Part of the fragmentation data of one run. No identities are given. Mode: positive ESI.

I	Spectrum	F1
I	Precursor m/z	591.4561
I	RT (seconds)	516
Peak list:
591.4575: 999; 293.2100: 313; 321.2407: 289; 322.2431: 57; 294.2061: 48; 184.0723: 31; 180.1470: 24; 137.1346: 20; 101.0620: 18; 104.1186: 17
295.2136: 17; 352.1720: 16; 351.1702: 16; 165.0520: 16; 377.2524: 16; 107.0855: 15; 311.2020: 15; 515.3732: 15; 460.3216: 15; 323.2443: 14
END

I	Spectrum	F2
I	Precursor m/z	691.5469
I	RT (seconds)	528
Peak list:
184.0736: 999; 357.2755: 220; 263.2304: 101; 281.2465: 85; 101.0654: 80; 363.2839: 71; 135.1182: 69; 135.0080: 68; 97.1069: 65; 215.0819: 62
215.1435: 59; 177.1086: 58; 195.1801: 57; 417.2383: 55; 251.1291: 51; 335.2119: 50; 171.0244: 49; 489.2977: 48; 143.1087: 47; 382.2775: 47
173.1308: 46; 303.2249: 46; 294.2135: 45; 167.1138: 45; 107.0894: 44; 109.1095: 43; 185.0801: 43; 220.1625: 43
END

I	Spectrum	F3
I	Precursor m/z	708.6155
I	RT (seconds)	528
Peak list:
365.3001: 999; 184.0742: 687; 377.2398: 285; 366.3018: 209; 363.2807: 148; 378.2445: 126; 185.0829: 70; 367.3112: 39; 103.0794: 34; 263.2338: 32
145.1378: 30; 509.2881: 28; 203.1763: 26; 123.0484: 25; 199.1031: 25; 423.1768: 25; 105.0016: 24; 186.0911: 24; 431.2846: 24; 265.2209: 24
365.1632: 23; 263.1826: 23; 286.1750: 22; 427.3109: 22; 513.2429: 22; 89.0636: 22; 148.1089: 22; 126.0236: 22
END

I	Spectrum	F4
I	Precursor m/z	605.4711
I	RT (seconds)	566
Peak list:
605.4713: 999; 307.2230: 349; 321.2392: 188; 309.1187: 116; 308.2243: 75; 251.1318: 52; 145.0937: 46; 322.2464: 45; 123.1167: 44; 239.1250: 43
237.1114: 42; 151.1185: 42; 415.3160: 41; 293.2138: 40; 305.2182: 38; 295.1114: 37; 152.1531: 35; 465.2690: 35; 138.0998: 34; 235.1321: 33
361.2490: 33; 223.1238: 31; 529.4149: 31; 120.0747: 30; 238.1133: 30; 395.2490: 30; 152.0737: 29; 294.1355: 29
END

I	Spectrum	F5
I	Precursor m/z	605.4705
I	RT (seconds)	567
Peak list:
605.4700: 999; 307.2208: 451; 321.2386: 195; 308.2331: 126; 322.2395: 30; 309.1229: 22; 184.0736: 21; 81.0766: 20; 123.1211: 20; 239.1238: 20
279.1518: 19; 309.2262: 18; 603.4291: 18; 236.2079: 17; 195.0643: 17; 277.1334: 17; 200.9584: 17; 377.2563: 17; 547.2574: 17; 312.2360: 17
321.1153: 16; 482.2321: 16; 223.9262: 16; 123.0467: 15; 529.4336: 15; 549.2943: 15
END

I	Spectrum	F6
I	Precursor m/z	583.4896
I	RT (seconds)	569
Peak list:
299.1373: 999; 300.1389: 151; 253.2181: 137; 175.1507: 88; 133.1071: 86; 107.0886: 82; 135.1178: 82; 301.1566: 78; 193.1924: 75; 181.0782: 71
299.0855: 71; 253.1490: 67; 271.1001: 65; 123.0438: 63; 123.0825: 63; 120.0954: 59; 251.0823: 59; 292.1280: 58; 145.0889: 56; 138.1342: 55
285.1375: 55; 311.1932: 53; 159.1246: 52; 255.1507: 52; 139.1127: 51; 235.2075: 51; 123.1292: 50; 267.1091: 50
END

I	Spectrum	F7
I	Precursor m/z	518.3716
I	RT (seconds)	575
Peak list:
361.1909: 999; 362.1934: 272; 305.1287: 215; 473.3105: 190; 306.1310: 175; 417.2484: 168; 109.0700: 75; 195.1017: 73; 200.0206: 68; 418.2576: 64
134.9977: 64; 365.1994: 63; 175.0348: 59; 308.0182: 58; 367.2053: 58; 181.0840: 52; 273.0620: 51; 363.2003: 50
END

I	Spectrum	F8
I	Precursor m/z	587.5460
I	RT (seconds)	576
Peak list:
301.1525: 999; 587.5421: 862; 299.1377: 221; 302.1531: 157; 300.1453: 127; 176.9934: 88; 135.0048: 84; 184.8861: 79; 97.1045: 66; 178.1262: 64
235.1387: 63; 584.3081: 59; 123.0856: 58; 122.1069: 57; 135.1190: 56; 191.1487: 56; 569.4655: 56; 352.1799: 55; 289.1311: 52; 109.0988: 50
301.0583: 49; 303.1470: 49; 316.0671: 48; 478.4529: 48; 267.0835: 47; 296.8965: 45; 317.1681: 45
END

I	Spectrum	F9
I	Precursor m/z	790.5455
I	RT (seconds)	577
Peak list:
184.0751: 999; 191.1339: 140; 146.9836: 127; 185.0781: 124; 177.1098: 110; 133.0884: 95; 787.5344: 84; 649.5148: 83; 216.9131: 82; 786.4814: 81
650.5309: 80; 149.1154: 76; 175.1320: 73; 603.5321: 72; 135.0046: 72; 647.5043: 69; 117.0942: 68; 164.0104: 67; 145.1274: 65; 606.5350: 64
257.1375: 63; 129.0955: 62; 788.5816: 60; 403.2213: 59; 85.0706: 59; 205.1406: 59; 115.1103: 56; 405.2311: 55
END

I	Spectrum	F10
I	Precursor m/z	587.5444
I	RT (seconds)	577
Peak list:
587.5474: 999; 301.1518: 736; 299.1361: 188; 300.3104: 106; 300.1465: 92; 135.0016: 85; 302.1546: 81; 181.0827: 79; 125.1006: 75; 298.1741: 69
94.0796: 64; 568.4263: 60; 241.1286: 57; 143.0985: 56; 283.2713: 56; 270.9572: 55; 119.0843: 54; 197.0746: 54; 285.1248: 54; 109.1032: 52
120.9717: 52; 585.8994: 52; 235.1163: 52; 137.1067: 51; 529.4160: 48; 139.1164: 46; 387.2634: 46; 408.2168: 45
END

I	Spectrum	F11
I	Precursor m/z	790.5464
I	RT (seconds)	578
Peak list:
184.0743: 999; 133.0895: 161; 650.5154: 154; 177.1093: 138; 147.1044: 108; 145.1233: 104; 179.1050: 92; 185.0767: 88; 164.0077: 84; 117.0930: 73
203.1723: 70; 216.0592: 69; 111.1255: 69; 788.5701: 67; 549.3207: 67; 786.5201: 62; 209.1218: 61; 649.5267: 61; 103.0795: 59; 186.0803: 59
339.2345: 58; 786.5991: 58; 191.1307: 54; 167.9790: 53; 319.2222: 50; 385.2666: 50; 231.1456: 49; 651.5316: 49
END

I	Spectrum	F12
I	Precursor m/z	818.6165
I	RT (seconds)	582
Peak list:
481.2819: 999; 184.0746: 944; 133.0874: 158; 482.2833: 157; 185.0741: 87; 483.2873: 80; 359.1589: 73; 159.1429: 70; 264.2712: 65; 177.1135: 64
335.2574: 59; 103.0808: 58; 360.3209: 56; 213.1060: 55; 191.1302: 54; 623.4014: 54; 439.2955: 51; 478.9051: 46; 797.4965: 44; 490.2878: 44
226.9527: 42; 522.3028: 42; 177.1614: 42; 338.2537: 42; 123.0886: 41; 223.1381: 41; 386.2934: 41; 816.7188: 41
END

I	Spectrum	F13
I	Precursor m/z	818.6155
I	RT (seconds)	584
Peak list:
184.0729: 999; 481.2759: 228; 199.0917: 114; 177.1122: 110; 482.3007: 100; 221.1329: 100; 133.0881: 76; 165.1021: 65; 178.1160: 56; 485.3464: 55
325.2207: 50; 191.1286: 49; 185.1256: 49; 481.2064: 49; 161.1191: 45; 147.1049: 45; 164.9194: 45; 307.1927: 44; 337.2842: 43; 213.1117: 42
271.1794: 40; 103.0790: 39; 155.1865: 38; 356.1534: 38; 411.1904: 38; 244.9761: 37; 87.0332: 37; 89.0601: 37
END

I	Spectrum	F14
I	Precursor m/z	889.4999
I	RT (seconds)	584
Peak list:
505.2321: 999; 506.2353: 311; 385.2751: 221; 889.4949: 171; 407.2551: 152; 175.1433: 129; 507.2500: 127; 177.1129: 113; 159.1400: 101; 193.0885: 91
386.2767: 86; 481.2482: 72; 178.1129: 69; 425.2577: 69; 828.5433: 67; 137.0979: 67; 354.1640: 60; 417.2512: 60; 473.2985: 60; 487.2410: 57
329.1916: 55; 309.1387: 54; 520.2702: 54; 627.5408: 53; 211.0830: 53; 241.1893: 53; 247.1890: 52; 210.0816: 50
END

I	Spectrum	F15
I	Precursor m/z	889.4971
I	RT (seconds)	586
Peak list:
505.2308: 999; 506.2310: 195; 385.2702: 184; 889.4989: 131; 407.2591: 108; 133.0844: 103; 507.2385: 95; 226.9512: 93; 120.9703: 92; 386.2761: 88
487.2254: 70; 488.2282: 57; 433.1952: 56; 121.1089: 54; 142.9413: 54; 179.1172: 52; 743.4581: 51; 181.0864: 50; 189.0992: 48; 409.2592: 47
551.2569: 46; 341.3032: 45; 215.1438: 44; 235.1606: 44; 307.2107: 43; 413.3092: 42; 89.0637: 41; 99.0840: 41
END

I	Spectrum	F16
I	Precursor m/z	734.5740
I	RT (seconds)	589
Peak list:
554.5103: 999; 282.2790: 746; 184.0728: 395; 555.5148: 383; 572.5251: 372; 300.2892: 351; 536.4959: 320; 264.2670: 266; 556.5169: 165; 283.2828: 116
573.5277: 112; 272.2568: 102; 133.0886: 98; 537.4996: 97; 314.2673: 83; 301.2917: 80; 518.4922: 62; 273.2573: 62; 265.2677: 60; 252.2688: 54
318.2954: 54; 209.0786: 45; 537.4081: 45; 344.2742: 42; 181.0825: 41; 439.2419: 39; 207.1276: 39; 114.1055: 38
END

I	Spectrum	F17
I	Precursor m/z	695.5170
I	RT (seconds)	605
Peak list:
695.5204: 999; 321.2415: 119; 397.2668: 89; 307.1402: 63; 143.1123: 48; 197.0824: 45; 625.4313: 38; 101.0648: 37; 87.0686: 36; 495.2766: 36
157.1299: 35; 312.3038: 34; 369.1855: 30; 123.0729: 28; 358.2787: 28; 693.4837: 28; 259.1367: 27; 151.1438: 26; 455.2889: 26; 626.4235: 26
195.0939: 26; 243.9985: 26; 97.0694: 25; 240.0789: 25; 133.0912: 24; 237.1156: 24; 311.2965: 24; 89.0602: 23
END

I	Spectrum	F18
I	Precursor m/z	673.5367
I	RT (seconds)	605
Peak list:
357.2759: 999; 358.2753: 159; 247.1752: 143; 149.1357: 134; 163.1512: 122; 281.2434: 122; 161.1311: 118; 245.2290: 117; 339.2727: 110; 203.1865: 91
207.1345: 89; 359.2859: 77; 263.1943: 76; 215.1772: 73; 223.1710: 73; 175.1461: 70; 321.2567: 68; 135.1212: 63; 159.1176: 63; 195.1405: 62
671.4680: 62; 109.1027: 61; 264.2408: 59; 229.1983: 56; 147.1089: 55; 207.1755: 55; 133.1164: 48; 243.2108: 47
END

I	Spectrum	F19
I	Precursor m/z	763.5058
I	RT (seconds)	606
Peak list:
717.5051: 999; 184.0747: 402; 718.4981: 368; 761.5493: 119; 185.0756: 112; 760.5073: 106; 103.0803: 96; 221.1442: 94; 205.1414: 86; 694.5150: 81
625.4189: 75; 624.4927: 74; 693.4928: 71; 169.0887: 67; 137.0641: 63; 717.4142: 61; 157.1274: 60; 135.0075: 58; 167.0137: 58; 719.5148: 57
209.1313: 57; 336.2000: 57; 329.1891: 55; 413.2449: 55; 315.1847: 54; 197.0820: 53; 323.1446: 53; 147.1050: 52
END

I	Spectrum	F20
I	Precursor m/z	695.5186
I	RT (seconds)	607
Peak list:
695.5209: 999; 321.2381: 113; 397.2740: 57; 235.1350: 44; 625.4125: 44; 226.9470: 40; 133.0901: 40; 322.2313: 39; 197.0734: 33; 123.0838: 32
311.2945: 32; 153.0542: 31; 164.0792: 31; 626.4114: 31; 181.0887: 29; 244.9778: 28; 423.2346: 27; 358.2723: 27; 137.1327: 26; 205.1399: 26
237.1061: 24; 693.4503: 23; 250.1762: 23; 392.3084: 23; 405.3267: 23; 451.2245: 23; 115.1207: 22; 207.0920: 22
END

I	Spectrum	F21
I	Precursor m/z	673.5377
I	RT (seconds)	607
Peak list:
357.2792: 999; 358.2829: 249; 175.1503: 161; 339.2677: 160; 149.1319: 147; 247.1665: 137; 261.1836: 122; 215.1799: 100; 203.1813: 86; 195.1439: 78
189.1712: 74; 217.1584: 71; 135.1185: 68; 243.2043: 67; 221.1523: 65; 153.0969: 64; 161.1354: 57; 109.1038: 56; 281.2376: 56; 195.0970: 56
671.5217: 51; 275.2058: 50; 181.1234: 47; 119.0869: 43; 217.2015: 42; 151.1107: 42; 200.9551: 41; 209.1364: 41
END

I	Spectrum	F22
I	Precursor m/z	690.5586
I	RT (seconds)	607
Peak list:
357.2824: 999; 358.2776: 194; 226.9532: 142; 281.2498: 137; 322.2559: 109; 321.2419: 108; 355.2529: 104; 625.4363: 102; 179.1422: 89; 687.5316: 89
134.0846: 88; 195.0962: 88; 321.2696: 88; 279.2311: 86; 123.0444: 85; 245.2223: 85; 163.0775: 80; 365.2762: 79; 453.7889: 77; 311.2698: 76
139.1521: 73; 625.3967: 73; 125.1282: 69; 202.1227: 69; 257.1251: 67; 477.2463: 66; 215.1804: 65; 137.0622: 65
END

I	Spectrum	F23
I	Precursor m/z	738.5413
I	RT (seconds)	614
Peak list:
738.5439: 999; 177.1100: 180; 601.5059: 137; 99.0487: 115; 117.0970: 102; 365.1697: 96; 735.5492: 95; 329.1819: 90; 271.1523: 83; 164.0043: 82
235.0798: 77; 184.0740: 75; 221.1445: 75; 551.3287: 74; 147.1147: 73; 315.1872: 72; 275.1793: 71; 189.0178: 68; 285.1357: 66; 133.1067: 65
281.1330: 65; 548.3505: 65; 101.1039: 64; 193.1611: 64; 209.0815: 64; 325.1207: 64; 347.2242: 63; 246.1372: 62
END

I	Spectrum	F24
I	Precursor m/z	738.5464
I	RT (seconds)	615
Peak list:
738.5423: 999; 177.1154: 31; 157.1261: 29; 333.2007: 29; 245.1504: 28; 308.1563: 27; 195.0975: 27; 349.1870: 26; 164.9162: 24; 601.5182: 24
133.0869: 23; 226.9530: 23; 373.7171: 23; 117.0963: 23; 667.4636: 23; 83.0663: 23; 252.1682: 22; 270.9763: 22; 353.1861: 22; 669.4445: 21
387.2003: 21; 679.4225: 21; 149.1174: 20; 467.0479: 20; 107.0846: 20; 193.0797: 20; 354.1749: 20; 598.4891: 19
END

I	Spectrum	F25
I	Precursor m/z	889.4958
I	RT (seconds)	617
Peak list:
505.2275: 999; 889.4869: 360; 506.2330: 264; 385.2674: 251; 407.2542: 165; 351.1735: 123; 387.2771: 116; 487.2233: 98; 275.1317: 87; 421.3166: 80
209.0719: 77; 133.0844: 75; 469.3116: 72; 141.0695: 72; 242.0832: 70; 191.0674: 69; 359.2035: 69; 199.0985: 67; 372.9315: 67; 366.1814: 65
226.9433: 64; 507.2593: 64; 309.2207: 62; 434.1775: 62; 577.3372: 62; 155.1114: 59; 213.1432: 59; 267.1326: 59
END

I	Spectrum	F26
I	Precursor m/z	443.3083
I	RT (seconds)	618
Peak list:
104.9954: 999; 443.3046: 182; 383.2963: 121; 195.1026: 88; 86.1032: 80; 181.0471: 80; 85.0346: 73; 441.2819: 63; 106.0013: 60; 125.0687: 60
123.0415: 60; 107.0896: 59; 136.0858: 57; 191.1396: 57; 110.1059: 53; 311.1453: 53
END

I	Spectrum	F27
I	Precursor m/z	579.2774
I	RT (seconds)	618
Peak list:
443.3095: 999; 164.9232: 587; 142.9398: 320; 104.9962: 224; 282.2750: 170; 444.3281: 110; 135.0047: 104; 295.1133: 98; 238.1162: 86; 144.9285: 75
175.0377: 73; 577.3179: 72; 512.3240: 70; 363.1678: 67; 296.2989: 66; 493.2312: 65; 109.0969: 64; 285.1373: 63; 576.4148: 63; 133.1056: 62
383.2889: 62; 123.0290: 61; 295.1494: 61; 347.1703: 59; 137.0536: 58; 411.2070: 58; 193.0873: 57; 99.0477: 56
END

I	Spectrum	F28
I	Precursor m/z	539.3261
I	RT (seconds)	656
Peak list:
471.3397: 999; 104.9964: 766; 282.2809: 285; 472.3405: 243; 411.3237: 194; 311.2971: 191; 135.0079: 145; 284.2975: 136; 237.1034: 122; 251.0918: 96
481.2589: 87; 341.1421: 79; 119.0088: 76; 256.2687: 76; 423.2016: 74; 173.1378: 68; 257.2592: 63; 200.9712: 62; 473.3413: 59; 124.0538: 57
295.1477: 57; 211.0827: 55; 447.2172: 55; 267.1187: 54; 156.9622: 53; 153.1640: 52; 165.0557: 52; 239.1237: 52
END

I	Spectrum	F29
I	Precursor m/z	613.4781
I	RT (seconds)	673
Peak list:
613.4792: 999; 181.0862: 148; 123.0459: 110; 270.9769: 104; 322.1673: 88; 177.0862: 87; 296.1505: 80; 267.1277: 78; 479.2319: 74; 283.2708: 68
135.0001: 67; 209.0535: 66; 265.1302: 65; 281.2979: 65; 553.2759: 65; 311.1406: 64; 189.1248: 63; 197.0582: 63; 307.1352: 62; 339.0897: 61
427.2135: 60; 132.9877: 59; 172.9824: 57; 237.1414: 57; 353.1946: 57; 123.0873: 56; 179.1093: 55; 287.1236: 54
END

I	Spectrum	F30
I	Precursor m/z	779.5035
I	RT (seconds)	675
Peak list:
184.0718: 999; 644.5146: 177; 643.5222: 134; 232.9080: 119; 146.9831: 104; 103.0775: 62; 165.1210: 50; 307.1461: 49; 249.1439: 47; 470.2657: 47
415.2156: 46; 308.0069: 43; 642.0208: 43; 191.1238: 42; 235.1208: 42; 267.1082: 41; 347.6942: 41; 185.0687: 41; 158.9664: 40; 235.0934: 40
537.3032: 40; 277.2213: 39; 179.0716: 39; 209.0815: 39; 226.9503: 38; 263.1710: 37; 554.4028: 37; 135.0078: 37
END

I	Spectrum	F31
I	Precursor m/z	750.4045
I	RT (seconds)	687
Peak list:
709.3805: 999; 710.3842: 461; 711.3843: 398; 712.3806: 201; 713.3913: 39; 711.4585: 32; 700.5048: 29; 219.1679: 28; 419.1914: 27; 343.2159: 27
157.0940: 27; 179.0614: 27; 709.2987: 27; 361.2227: 26; 164.0844: 24; 449.1762: 23; 381.1992: 23; 681.4277: 23; 701.5292: 23; 469.2701: 22
267.1185: 22; 747.5509: 22; 250.1131: 21; 361.2658: 21; 621.3005: 21; 461.3393: 21; 184.0825: 20
END

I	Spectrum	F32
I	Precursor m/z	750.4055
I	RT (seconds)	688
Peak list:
709.3810: 999; 711.3790: 522; 710.3835: 409; 712.3852: 222; 613.4567: 39; 612.4609: 36; 295.1534: 30; 343.2139: 23; 415.1830: 23; 158.9596: 23
83.0960: 21; 293.1248: 21; 127.1589: 21; 270.9732: 21; 140.0811: 20; 393.1987: 20
END

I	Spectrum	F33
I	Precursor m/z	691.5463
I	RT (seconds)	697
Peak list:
691.5462: 999; 353.2635: 155; 226.9462: 123; 195.1028: 81; 237.1035: 80; 620.4619: 72; 221.1146: 71; 353.1182: 61; 123.0462: 57; 197.1090: 54
379.1336: 54; 137.0582: 52; 281.1064: 52; 445.3509: 52; 369.1879: 51; 391.1450: 51; 197.0445: 49; 208.1365: 49; 277.1356: 49; 353.1956: 49
165.0931: 48; 671.5499: 45; 137.1019: 44; 379.1691: 44; 445.1057: 44; 269.1775: 43
END

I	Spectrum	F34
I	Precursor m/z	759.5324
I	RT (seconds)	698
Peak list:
691.5450: 999; 692.5489: 532; 184.0759: 337; 123.0428: 114; 693.5464: 98; 158.9670: 93; 361.2674: 90; 305.1023: 87; 226.9490: 71; 211.0850: 65
502.3945: 64; 139.0727: 62; 239.2438: 62; 329.0834: 61; 375.2802: 61; 293.1496: 60; 353.2638: 60; 396.2016: 60; 417.3791: 60; 514.2816: 60
251.0876: 59; 253.1065: 59; 303.1531: 59; 394.1974: 59; 224.1787: 58; 515.2411: 56; 347.2182: 56; 446.3343: 56
END

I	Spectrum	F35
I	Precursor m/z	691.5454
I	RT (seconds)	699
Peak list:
691.5479: 999; 353.2624: 72; 226.9509: 68; 179.0983: 43; 251.1577: 36; 217.1104: 35; 361.2596: 35; 261.1496: 35; 351.2416: 33; 361.2806: 31
191.0622: 31; 176.0667: 29; 321.9823: 29; 421.2267: 29; 190.9734: 29; 265.1029: 27; 112.9931: 25; 179.0592: 25; 246.0484: 25; 149.0186: 24
195.1012: 23; 341.1522: 23; 158.9599: 23; 615.5063: 23; 377.1778: 22; 134.9998: 21; 618.5561: 21; 150.1012: 21
END

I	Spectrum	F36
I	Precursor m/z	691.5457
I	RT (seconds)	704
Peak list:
691.5468: 999; 353.2630: 95; 115.0393: 87; 361.2654: 49; 226.9520: 39; 354.2705: 38; 599.4865: 37; 319.1841: 37; 226.9360: 36; 179.0674: 34
689.5038: 33; 197.0840: 32; 227.9471: 30; 150.0665: 26; 211.0998: 24; 237.1121: 24; 195.0654: 23; 200.9590: 23; 407.2216: 23; 158.9492: 23
559.2068: 22; 277.1624: 22; 623.1537: 22; 177.0855: 22; 336.2265: 21; 238.9482: 21; 361.1671: 20; 485.1541: 20
END

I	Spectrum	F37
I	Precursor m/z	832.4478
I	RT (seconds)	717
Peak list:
226.9513: 999; 158.9649: 316; 561.5000: 143; 560.4865: 126; 830.5717: 88; 295.1180: 87; 173.0808: 82; 294.9348: 78; 227.9502: 75; 135.0037: 72
146.9806: 70; 293.1601: 67; 273.1377: 64; 754.5143: 61; 394.2312: 60; 191.1285: 60; 421.2140: 60; 383.1731: 58; 123.1247: 55; 169.0769: 55
184.9787: 55; 305.1889: 55; 519.2884: 54; 295.0144: 53; 467.2210: 52; 90.9791: 52; 449.1991: 50; 345.1497: 49
END

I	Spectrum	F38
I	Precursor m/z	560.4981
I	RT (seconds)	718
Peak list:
560.4957: 999; 193.0858: 33; 86.1035: 32; 557.4332: 30; 237.1087: 29; 176.0692: 29; 107.0811: 28; 104.9970: 28; 180.0389: 27; 287.0384: 27
219.0583: 25; 229.0589: 25; 351.1367: 25; 398.8774: 25; 463.3680: 24; 135.0047: 23; 231.2386: 23
END

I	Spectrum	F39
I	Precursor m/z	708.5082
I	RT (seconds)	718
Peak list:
551.3246: 999; 607.3859: 963; 495.2590: 800; 663.4474: 755; 552.3244: 422; 608.3845: 410; 664.4525: 393; 496.2669: 146; 135.0051: 136; 665.4526: 112
293.1337: 101; 609.3881: 100; 226.9571: 88; 551.2625: 85; 553.3397: 76; 325.9290: 72; 505.1946: 59; 337.1379: 58; 281.1466: 57; 191.0700: 54
299.1472: 54; 269.0309: 53; 325.2012: 53; 439.1839: 52; 103.0793: 51; 123.0436: 50; 633.2446: 49; 639.4991: 48
END

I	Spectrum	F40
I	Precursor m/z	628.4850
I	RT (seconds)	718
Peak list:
560.4966: 999; 561.4897: 366; 562.4956: 113; 176.0623: 42; 233.1106: 36; 267.1227: 36; 151.0773: 31; 181.0893: 30; 239.1246: 24; 328.1783: 23
433.2034: 23; 145.0667: 23; 235.0586: 23; 163.0725: 22; 287.2308: 22; 245.0505: 21; 311.1667: 21; 295.1501: 21
END

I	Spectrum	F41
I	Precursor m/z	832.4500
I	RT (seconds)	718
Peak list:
226.9498: 999; 158.9650: 182; 560.4960: 142; 295.1540: 84; 162.9972: 74; 170.1209: 67; 215.1400: 64; 561.5139: 55; 183.0603: 54; 237.1098: 48
771.5615: 48; 181.0800: 47; 215.0638: 45; 315.0054: 42; 319.1548: 42; 368.1931: 40; 173.0755: 40; 231.0964: 40; 282.9489: 40; 171.0706: 38
143.1112: 38; 311.2923: 37; 175.1090: 36
END

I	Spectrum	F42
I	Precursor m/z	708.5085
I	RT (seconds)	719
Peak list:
607.3822: 999; 551.3182: 965; 663.4456: 793; 495.2577: 676; 608.3833: 468; 552.3229: 381; 664.4542: 226; 496.2641: 220; 609.3925: 98; 439.1966: 87
665.4581: 78; 553.3211: 50; 175.0310: 40; 440.1960: 38; 495.1989: 29; 423.2327: 28; 295.1446: 27; 666.4694: 26; 607.2612: 26; 369.2415: 25
497.2554: 25; 310.9842: 23; 609.3293: 23; 419.2458: 23; 663.1697: 23; 664.3665: 23; 551.2370: 22; 221.1191: 22
END

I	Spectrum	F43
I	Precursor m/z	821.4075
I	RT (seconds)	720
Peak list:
685.4318: 999; 686.4304: 358; 619.4642: 128; 431.3432: 78; 405.9726: 69; 288.0811: 64; 363.1714: 63; 395.1974: 62; 288.1814: 61; 440.1114: 60
363.2821: 57; 421.2549: 57; 287.0498: 56; 514.2433: 55; 523.3091: 55
END

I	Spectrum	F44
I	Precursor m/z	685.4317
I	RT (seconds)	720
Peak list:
685.4277: 999
END

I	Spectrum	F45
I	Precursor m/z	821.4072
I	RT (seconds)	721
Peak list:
685.4285: 999; 686.4264: 554; 687.4249: 133; 158.1221: 113; 753.5583: 73; 160.1318: 70; 375.1357: 69; 148.0110: 67; 216.9188: 65; 289.1718: 60
158.1559: 59; 267.0894: 58; 313.0465: 58; 367.1801: 57; 378.1607: 53; 265.1028: 50; 175.1374: 48; 365.2454: 48
END

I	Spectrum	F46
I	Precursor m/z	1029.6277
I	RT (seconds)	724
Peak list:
367.1696: 999; 369.1820: 453; 365.1878: 283; 365.1531: 277; 368.1755: 267; 226.9478: 204; 370.1891: 158; 137.0574: 133; 367.1251: 86; 237.1174: 76
365.2611: 68; 237.0761: 67; 363.2436: 62; 363.1662: 58; 337.1504: 53; 125.0288: 52; 368.0930: 52; 1027.8357: 50; 294.1403: 49; 364.2168: 48
370.2902: 46; 685.4408: 46; 369.0031: 45
END

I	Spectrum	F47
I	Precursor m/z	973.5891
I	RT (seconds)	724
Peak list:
311.1447: 999; 311.1794: 302; 312.1485: 228; 309.1630: 223; 309.1278: 120; 307.1901: 104; 310.1735: 101; 313.1555: 100; 307.1424: 87; 308.1533: 83
307.1227: 80; 251.1382: 75; 226.9463: 72; 181.0840: 69; 307.2368: 64; 362.9186: 64; 197.0791: 62; 256.9655: 58; 687.4121: 55; 305.1787: 54
370.1857: 48; 169.0422: 46; 905.7897: 46
END

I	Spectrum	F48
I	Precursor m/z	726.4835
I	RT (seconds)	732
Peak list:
685.4343: 999; 686.4346: 480; 687.4362: 134; 688.4455: 42; 99.0855: 33; 723.5391: 27; 195.0998: 27; 425.2202: 25; 144.9972: 23; 309.1658: 22
723.4949: 21
END

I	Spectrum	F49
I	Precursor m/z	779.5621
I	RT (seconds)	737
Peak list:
184.0740: 999; 597.4700: 126; 779.5506: 109; 598.4899: 86; 721.4767: 82; 146.9876: 81; 255.1202: 69; 124.0533: 65; 443.1140: 60; 461.2114: 58
325.1774: 55; 397.1610: 54; 116.0752: 53; 323.1530: 53; 328.1305: 53; 164.9924: 52; 333.0830: 52; 365.9611: 52; 408.1999: 51; 519.2875: 51
177.1125: 50; 184.8974: 50; 310.3403: 50; 365.1631: 49
END

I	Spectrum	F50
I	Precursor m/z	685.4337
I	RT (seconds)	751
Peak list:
685.4302: 999; 616.4921: 72; 323.1377: 61; 295.1551: 55; 197.0817: 54; 175.0375: 51; 253.1385: 42; 233.1533: 41; 195.1105: 40; 617.5012: 38
226.9490: 37; 615.4908: 33; 481.2604: 32; 200.9491: 32; 383.1914: 31; 395.1611: 31; 365.1482: 29; 439.2273: 29; 315.1213: 28; 151.0376: 28
339.2012: 28; 683.6249: 28; 496.2733: 28; 344.2311: 27; 415.2161: 27; 483.2124: 27; 247.2027: 26; 411.1691: 26
END

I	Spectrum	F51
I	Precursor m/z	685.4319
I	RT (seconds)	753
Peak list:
685.4294: 999; 135.0053: 78; 137.0586: 67; 193.0844: 66; 615.4755: 63; 181.0873: 52; 237.1069: 51; 311.1472: 46; 132.9835: 45; 295.1486: 43
207.0962: 41; 201.0464: 39; 255.1215: 39; 310.1732: 39; 481.2446: 39; 151.1462: 38; 198.0896: 38; 463.3778: 38; 553.3428: 38; 557.2846: 38
161.0629: 35; 176.0675: 35; 307.0081: 35; 323.1534: 35; 133.1108: 35; 253.1078: 35; 279.1478: 35; 383.1614: 35
END

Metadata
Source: Mus musculus
Instrument: maXis 4G
Treatment: taurocholic acid gavage
Extract: methanol-water (7:3)
Material: caecum
Title: Bile acids gavage experiment
Accession: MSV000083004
